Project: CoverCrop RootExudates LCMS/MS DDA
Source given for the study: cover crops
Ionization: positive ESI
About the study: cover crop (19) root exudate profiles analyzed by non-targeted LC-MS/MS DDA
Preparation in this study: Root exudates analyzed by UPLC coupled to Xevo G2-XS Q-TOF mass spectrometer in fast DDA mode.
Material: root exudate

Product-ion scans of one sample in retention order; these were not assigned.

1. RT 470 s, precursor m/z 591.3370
{"msms": [[171.104, 10], [223.107, 11], [265.109, 11], [365.158, 7], [374.104, 11], [387.243, 8], [448.191, 7], [486.268, 18], [508.279, 8], [591.343, 100]]}

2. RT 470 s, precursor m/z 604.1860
{"msms": [[149.032, 44], [157.047, 27], [207.063, 47], [265.096, 19], [265.112, 100], [363.103, 28], [363.116, 47], [413.120, 69], [414.132, 21], [569.173, 63]]}

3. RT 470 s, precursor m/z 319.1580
{"msms": [[104.066, 27], [137.065, 39], [139.071, 29], [149.067, 30], [161.106, 37], [181.096, 30], [182.067, 28], [256.117, 39], [261.145, 100], [303.171, 31]]}

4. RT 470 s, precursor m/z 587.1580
{"msms": [[149.023, 26], [157.057, 21], [207.057, 23], [207.068, 100], [265.102, 24], [265.114, 26], [318.294, 32], [355.084, 36], [364.110, 25], [413.128, 96]]}

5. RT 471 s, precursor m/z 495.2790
{"msms": [[181.029, 11], [207.063, 16], [227.091, 10], [241.167, 12], [251.089, 10], [260.187, 11], [353.236, 14], [367.215, 12], [419.179, 12], [495.278, 100]]}

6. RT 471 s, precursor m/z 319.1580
{"msms": [[100.079, 55], [119.082, 49], [175.052, 54], [192.139, 62], [237.111, 81], [261.147, 100], [261.155, 48], [264.074, 64], [278.164, 58], [301.246, 62]]}

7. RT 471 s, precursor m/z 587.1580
{"msms": [[149.024, 47], [157.056, 24], [207.065, 84], [207.076, 33], [247.100, 17], [355.086, 26], [413.127, 100], [414.128, 19], [437.277, 18], [507.113, 25]]}

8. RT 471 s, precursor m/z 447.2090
{"msms": [[151.132, 69], [175.081, 75], [264.158, 69], [359.255, 78], [360.161, 70], [369.699, 97], [386.266, 98], [386.676, 100], [387.228, 70], [447.211, 82]]}

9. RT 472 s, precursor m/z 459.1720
{"msms": [[189.032, 39], [191.071, 28], [207.065, 31], [233.056, 47], [235.130, 89], [265.107, 100], [357.127, 35], [358.122, 27], [371.234, 28], [401.167, 70]]}

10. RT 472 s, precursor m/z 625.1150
{"msms": [[230.191, 52], [353.278, 53], [367.182, 99], [422.127, 55], [445.234, 56], [506.248, 100], [579.355, 62], [585.276, 52], [594.791, 61], [607.310, 64]]}

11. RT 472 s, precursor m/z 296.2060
{"msms": [[95.088, 82], [121.105, 52], [134.103, 95], [140.911, 46], [207.108, 43], [227.175, 93], [237.121, 48], [255.174, 48], [256.172, 46], [267.210, 100]]}

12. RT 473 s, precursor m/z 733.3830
{"msms": [[332.674, 33], [382.031, 43], [461.155, 100], [464.354, 35], [569.279, 39], [623.744, 32], [642.936, 41], [648.314, 32], [677.717, 39], [689.351, 37]]}
